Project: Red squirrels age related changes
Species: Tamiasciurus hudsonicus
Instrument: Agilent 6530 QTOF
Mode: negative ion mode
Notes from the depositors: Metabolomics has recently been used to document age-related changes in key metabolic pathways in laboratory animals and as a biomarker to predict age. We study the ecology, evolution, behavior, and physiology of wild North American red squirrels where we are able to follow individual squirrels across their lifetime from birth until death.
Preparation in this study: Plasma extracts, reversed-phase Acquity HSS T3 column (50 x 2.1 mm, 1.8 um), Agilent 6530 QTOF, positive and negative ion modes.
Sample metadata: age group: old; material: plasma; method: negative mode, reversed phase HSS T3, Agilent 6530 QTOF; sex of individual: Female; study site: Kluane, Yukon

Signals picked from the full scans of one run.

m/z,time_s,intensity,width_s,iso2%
163.898,1434,7.0e3,9,-
119.908,1434,5.1e3,10,-
916.533,1434,2.9e3,8,-
606.485,1434,2.2e3,4,55
153.869,1434,1.7e3,12,-
311.169,1435,2.6e3,4,-
110.976,1435,2.1e3,6,-
616.515,1435,2.1e3,3,-
984.518,1435,1.6e3,8,-
586.497,1435,1.6e3,4,-
131.046,1435,1.6e3,5,-
576.476,1435,1.5e3,2,-
101.024,1435,1.4e3,7,-
132.868,1435,2.7e3,49,-
165.895,1435,2.6e3,10,-
384.935,1435,1.5e3,7,-
337.155,1435,1.4e3,6,-
129.936,1436,6.9e3,13,-
174.956,1436,5.6e3,65,-
248.961,1436,5.2e3,29,-
172.868,1436,2.3e3,6,-
180.899,1436,2.1e3,3,-
121.905,1436,2.0e3,10,-
316.942,1436,1.9e3,3,-
861.553,1436,1.5e3,6,-
378.920,1436,1.4e3,7,-
134.865,1436,2.8e3,28,-
180.972,1436,2.4e3,24,-
242.943,1436,2.3e3,9,-
351.186,1436,2.2e3,4,-
126.881,1436,1.4e3,6,-
310.931,1436,1.2e3,10,-
162.839,1437,5.3e3,5,-
207.837,1437,3.0e3,7,-
205.840,1437,2.9e3,8,-
201.889,1437,2.6e3,6,-
766.522,1437,1.4e3,4,-
203.886,1437,1.3e3,8,-
173.926,1437,7.2e3,20,-
565.371,1437,6.2e3,3,44
160.842,1437,5.2e3,6,-
170.870,1437,3.6e3,5,-
764.506,1437,3.1e3,3,-
842.520,1437,2.7e3,4,-
132.939,1437,2.0e3,5,-
164.836,1437,1.6e3,6,-
179.056,1437,1.6e3,11,-
544.452,1437,1.5e3,3,39
910.502,1437,1.3e3,7,-
812.549,1438,2.4e3,6,-
901.509,1438,1.2e3,11,-
838.518,1438,2.3e3,8,46
786.552,1438,1.5e3,5,-
102.946,1439,2.0e3,5,-
164.923,1439,1.4e3,12,-
334.947,1439,1.3e3,8,-
813.551,1439,1.3e3,6,-
136.894,1440,2.9e3,5,-
759.564,1440,2.4e3,4,-
376.925,1440,1.9e3,10,-
148.930,1440,1.2e3,10,-
362.946,1440,5.6e3,25,-
138.894,1440,1.6e3,6,-
960.519,1441,4.8e3,4,23
348.947,1441,3.5e3,5,-
882.506,1441,2.9e3,4,50
950.489,1441,1.9e3,4,47
171.949,1441,1.5e3,5,-
316.917,1441,1.4e3,3,-
954.503,1441,1.4e3,4,-
231.931,1441,5.4e3,8,-
428.186,1441,1.6e3,6,-
487.306,1441,1.4e3,15,-
746.543,1441,1.3e3,4,-
215.958,1441,1.3e3,28,-
806.593,1442,1.6e3,4,-
173.959,1442,6.3e3,29,-
936.519,1442,5.3e3,4,26
926.493,1442,1.9e3,3,44
736.506,1442,1.4e3,5,-
383.353,1442,1.4e3,3,-
861.535,1442,1.3e3,2,-
858.509,1443,4.9e3,4,38
930.504,1443,2.4e3,4,22
898.558,1443,1.7e3,4,25
886.506,1443,1.5e3,3,-
948.478,1443,1.4e3,3,-
998.489,1443,1.3e3,4,-
712.493,1444,3.4e3,3,17
580.495,1445,2.7e3,4,-
507.273,1445,2.4e3,15,-
820.566,1445,2.1e3,6,25
836.545,1445,2.0e3,5,-
687.544,1446,2.8e3,6,-
806.542,1446,1.6e3,6,-
610.507,1447,2.8e3,4,21
877.529,1447,2.1e3,6,-
744.540,1447,1.2e3,9,-
874.560,1447,7.6e3,4,19
736.495,1447,5.7e3,4,-
786.511,1447,3.8e3,4,-
805.528,1447,3.3e3,6,-
861.550,1447,1.4e3,18,-
892.533,1448,5.9e3,4,-
814.522,1448,5.7e3,3,-
883.540,1448,4.1e3,6,-
643.555,1448,4.0e3,4,38
858.523,1448,1.6e3,14,36
942.545,1448,1.3e3,4,-
960.516,1448,1.6e3,4,-
882.512,1448,1.3e3,4,-
880.534,1449,2.3e3,3,-
203.974,1449,1.9e3,4,-
746.578,1449,1.8e3,3,-
710.595,1449,1.8e3,4,-
803.537,1449,1.3e3,2,-
590.492,1449,6.3e3,3,45
813.546,1449,6.1e3,5,-
936.512,1449,1.6e3,4,29
986.535,1450,3.3e3,3,18
750.541,1450,2.9e3,3,-
908.519,1450,2.0e3,3,-
980.522,1450,1.4e3,4,-
171.947,1450,1.2e3,8,-
856.539,1451,3.2e3,4,-
595.378,1451,2.4e3,4,-
305.180,1451,1.6e3,6,-
597.382,1451,1.2e3,5,-
598.505,1451,3.8e3,3,-
856.533,1451,3.2e3,4,-
778.518,1451,2.9e3,4,55
568.495,1452,6.7e3,4,13
407.314,1452,4.3e3,4,-
468.255,1452,3.4e3,4,12
487.265,1452,2.4e3,3,-
700.493,1452,2.3e3,3,-
580.494,1452,2.0e3,4,-
512.280,1452,1.5e3,6,-
712.493,1453,3.7e3,4,-
685.527,1453,1.5e3,3,-
806.499,1454,2.7e3,5,-
886.504,1454,1.8e3,2,-
766.540,1454,1.7e3,5,-
115.956,1454,1.2e3,17,-
765.548,1454,1.2e3,4,-
962.535,1455,4.5e3,5,24
884.521,1455,3.5e3,7,-
841.561,1455,2.9e3,4,-
956.516,1455,1.9e3,7,-
952.508,1456,1.4e3,6,-
136.896,1456,1.5e3,12,-
102.947,1456,1.3e3,7,-
362.946,1457,3.4e3,9,-
433.328,1457,1.4e3,5,-
846.563,1457,1.3e3,3,-
513.275,1457,1.2e3,4,-
487.305,1457,1.2e3,8,-
844.534,1457,6.8e3,4,-
766.521,1457,6.4e3,4,51
538.298,1457,4.2e3,3,-
163.898,1457,3.4e3,5,-
838.560,1457,3.3e3,4,-
912.518,1457,2.8e3,3,23
119.908,1457,2.4e3,6,-
974.492,1457,1.3e3,8,-
494.274,1457,1.3e3,4,-
428.188,1457,1.2e3,6,-
906.534,1457,1.2e3,5,-
165.893,1457,1.2e3,7,-
173.925,1458,6.8e3,16,-
203.972,1458,2.3e3,17,-
348.951,1458,2.1e3,5,-
698.912,1458,1.7e3,14,-
136.892,1458,1.6e3,5,-
882.544,1458,1.6e3,4,-
159.947,1458,1.6e3,18,-
134.889,1458,1.4e3,4,-
144.923,1458,6.5e3,16,-
817.560,1458,6.1e3,3,-
807.541,1458,1.4e3,4,-
219.952,1458,1.3e3,10,-
739.547,1459,5.2e3,3,-
740.541,1459,2.9e3,4,-
171.948,1459,1.5e3,8,-
804.538,1459,1.3e3,5,-
986.535,1460,3.5e3,5,23
980.514,1460,1.6e3,7,-
908.519,1461,2.8e3,4,-
732.498,1461,1.7e3,4,-
936.505,1461,1.4e3,4,-
900.564,1461,1.2e3,6,-
830.509,1462,3.9e3,3,17
134.866,1462,2.3e3,10,-
226.977,1462,1.4e3,5,-
962.535,1463,2.1e3,3,-
704.523,1463,1.8e3,4,-
854.578,1463,1.6e3,6,-
148.929,1463,1.2e3,4,-
720.499,1463,7.7e3,4,-
147.927,1463,1.2e3,7,-
912.507,1464,1.7e3,5,-
750.512,1464,2.8e3,3,-
644.549,1465,1.6e3,4,-
886.443,1466,2.0e3,4,-
305.179,1468,1.2e3,5,-
684.497,1469,2.5e3,4,-
864.442,1469,1.4e3,4,-
876.576,1469,6.0e3,6,16
696.499,1469,5.0e3,4,-
862.446,1469,2.1e3,4,-
772.593,1470,3.3e3,2,-
782.496,1470,2.3e3,4,-
773.580,1470,2.0e3,3,-
752.525,1470,1.8e3,4,-
888.509,1470,1.7e3,5,16
706.541,1471,2.5e3,4,-
860.525,1471,1.3e3,4,-
861.541,1471,1.2e3,6,-
932.519,1471,1.2e3,3,-
938.526,1471,1.8e3,4,-
836.581,1471,1.6e3,4,-
147.927,1471,1.4e3,11,-
710.515,1472,5.9e3,4,13
788.974,1472,1.9e3,5,-
218.952,1472,1.8e3,5,-
159.947,1472,1.2e3,4,-
920.562,1473,6.6e3,4,15
353.341,1473,2.1e3,3,-
790.558,1473,6.3e3,4,-
776.528,1474,1.9e3,5,-
912.458,1474,1.8e3,3,-
686.513,1475,1.8e3,4,-
702.506,1475,1.7e3,4,-
724.531,1476,3.8e3,5,-
888.471,1476,1.9e3,2,-
699.522,1476,1.4e3,5,-
821.547,1478,3.0e3,12,-
864.576,1479,3.4e3,5,-
915.522,1479,1.2e3,6,-
964.551,1479,1.4e3,5,-
526.276,1480,5.3e3,2,24
598.497,1480,4.2e3,4,44
473.400,1480,3.4e3,5,-
894.450,1480,1.6e3,2,-
519.405,1480,1.4e3,3,-
814.531,1481,5.9e3,3,-
146.926,1481,5.7e3,6,-
421.227,1481,3.2e3,7,-
134.865,1481,2.9e3,27,-
744.549,1481,2.9e3,5,-
890.458,1481,1.8e3,6,35
776.842,1481,1.6e3,3,-
808.515,1481,7.2e3,5,-
798.606,1481,5.7e3,4,-
192.928,1481,4.1e3,6,-
102.936,1481,3.1e3,6,-
715.535,1481,2.4e3,4,-
148.929,1481,2.4e3,4,-
716.529,1481,2.0e3,6,-
889.456,1481,1.8e3,4,-
194.924,1481,1.7e3,6,-
850.562,1481,1.7e3,4,-
916.616,1481,1.7e3,6,-
403.165,1481,1.7e3,5,-
480.307,1481,1.3e3,6,-
745.541,1481,1.3e3,6,-
782.550,1481,1.2e3,6,71
887.565,1482,6.8e3,5,-
486.278,1482,6.0e3,4,34
912.458,1482,5.7e3,4,-
844.555,1482,5.4e3,4,-
674.513,1482,4.8e3,4,-
714.510,1482,4.7e3,5,-
738.517,1482,4.6e3,5,-
710.514,1482,4.5e3,4,-
888.557,1482,4.3e3,5,-
857.522,1482,4.2e3,4,-
755.542,1482,4.2e3,6,-
920.564,1482,4.0e3,5,-
255.233,1482,3.9e3,6,-
283.263,1482,3.8e3,4,-
110.976,1482,3.2e3,5,-
861.552,1482,3.2e3,5,-
886.545,1482,2.6e3,8,-
221.947,1482,2.3e3,7,-
351.251,1482,2.1e3,5,-
391.288,1482,2.0e3,14,-
293.179,1482,1.8e3,5,-
801.558,1482,1.8e3,6,-
142.928,1482,1.6e3,6,-
771.541,1482,1.6e3,7,-
542.286,1482,1.5e3,7,-
431.192,1482,1.4e3,3,-
705.549,1482,1.4e3,7,32
377.271,1482,1.4e3,6,-
307.196,1482,1.3e3,4,-
305.182,1482,1.2e3,7,-
483.275,1482,6.8e3,5,-
883.537,1482,6.5e3,5,-
826.562,1482,4.6e3,4,-
760.529,1482,3.6e3,5,68
179.055,1482,3.4e3,7,-
518.290,1482,3.3e3,7,-
337.205,1482,2.4e3,5,-
571.292,1482,2.0e3,5,-
323.220,1482,2.0e3,6,-
307.194,1482,1.8e3,6,-
180.899,1482,1.7e3,5,-
225.062,1482,1.5e3,5,-
621.307,1482,1.5e3,5,-
478.296,1482,1.4e3,5,-
507.275,1482,1.4e3,7,-
530.276,1482,1.4e3,7,-
691.533,1483,2.6e3,4,-
712.527,1483,2.5e3,4,-
190.928,1483,1.8e3,6,-
136.896,1483,1.8e3,5,-
225.060,1483,1.7e3,7,-
641.502,1483,1.6e3,4,-
822.521,1483,1.5e3,3,-
860.562,1483,1.4e3,6,-
870.449,1483,5.4e3,4,60
134.893,1483,4.2e3,7,-
339.200,1483,3.6e3,6,-
98.939,1483,2.6e3,7,-
763.568,1483,2.4e3,3,-
136.892,1483,2.0e3,6,-
868.561,1483,1.7e3,3,-
860.423,1483,1.5e3,3,-
505.251,1483,1.2e3,5,-
119.036,1484,5.8e3,15,-
562.296,1484,3.6e3,6,-
128.950,1484,2.8e3,7,-
504.253,1484,2.7e3,5,42
512.282,1484,2.7e3,6,-
906.595,1484,2.4e3,5,-
633.475,1484,2.1e3,3,-
751.539,1484,2.0e3,8,-
118.926,1484,1.2e3,11,-
738.624,1484,5.9e3,4,-
908.569,1484,3.8e3,4,-
690.511,1484,3.6e3,4,-
132.868,1484,2.8e3,18,-
770.538,1484,2.7e3,3,-
591.461,1484,2.3e3,4,-
566.250,1484,1.9e3,4,-
513.284,1484,1.8e3,6,-
552.269,1484,1.6e3,6,48
851.625,1484,1.5e3,4,-
819.626,1485,6.9e3,3,-
846.552,1485,5.1e3,6,-
618.524,1485,4.5e3,4,45
658.563,1485,3.8e3,4,-
786.570,1486,2.8e3,5,-
207.051,1486,1.2e3,10,-
809.563,1487,1.7e3,4,-
874.538,1487,1.7e3,5,48
952.549,1487,1.6e3,5,36
806.549,1488,7.8e3,4,-
902.523,1488,1.2e3,6,-
163.897,1488,1.9e3,7,-
922.576,1489,4.9e3,6,-
922.581,1489,4.9e3,7,-
844.565,1489,4.3e3,7,-
820.558,1489,2.3e3,3,21
159.947,1489,2.2e3,9,-
737.532,1489,1.6e3,5,-
964.544,1489,1.6e3,3,-
171.946,1489,1.5e3,9,-
119.909,1489,1.4e3,7,-
586.497,1490,4.2e3,3,37
218.954,1490,2.3e3,10,-
857.590,1490,1.9e3,5,-
946.571,1490,1.9e3,3,-
203.972,1490,1.7e3,6,-
870.568,1490,1.4e3,5,-
831.582,1490,1.4e3,6,-
85.947,1490,1.2e3,19,-
174.954,1490,4.2e3,28,-
836.578,1490,2.7e3,5,-
362.945,1490,1.9e3,6,-
881.580,1490,1.8e3,4,-
147.927,1490,1.7e3,19,-
868.567,1490,1.6e3,4,-
869.583,1490,1.3e3,4,-
231.932,1491,2.9e3,7,-
940.543,1491,1.6e3,4,-
866.590,1491,1.2e3,5,-
801.611,1491,6.3e3,4,-
713.555,1491,1.2e3,6,-
862.577,1492,2.7e3,4,-
896.462,1493,1.5e3,4,-
780.555,1494,1.7e3,6,25
727.539,1495,2.0e3,7,-
754.542,1495,1.7e3,5,-
884.539,1495,1.4e3,8,-
686.516,1495,1.3e3,5,-
515.290,1495,1.2e3,5,-
435.346,1496,3.3e3,4,-
816.595,1496,2.3e3,3,-
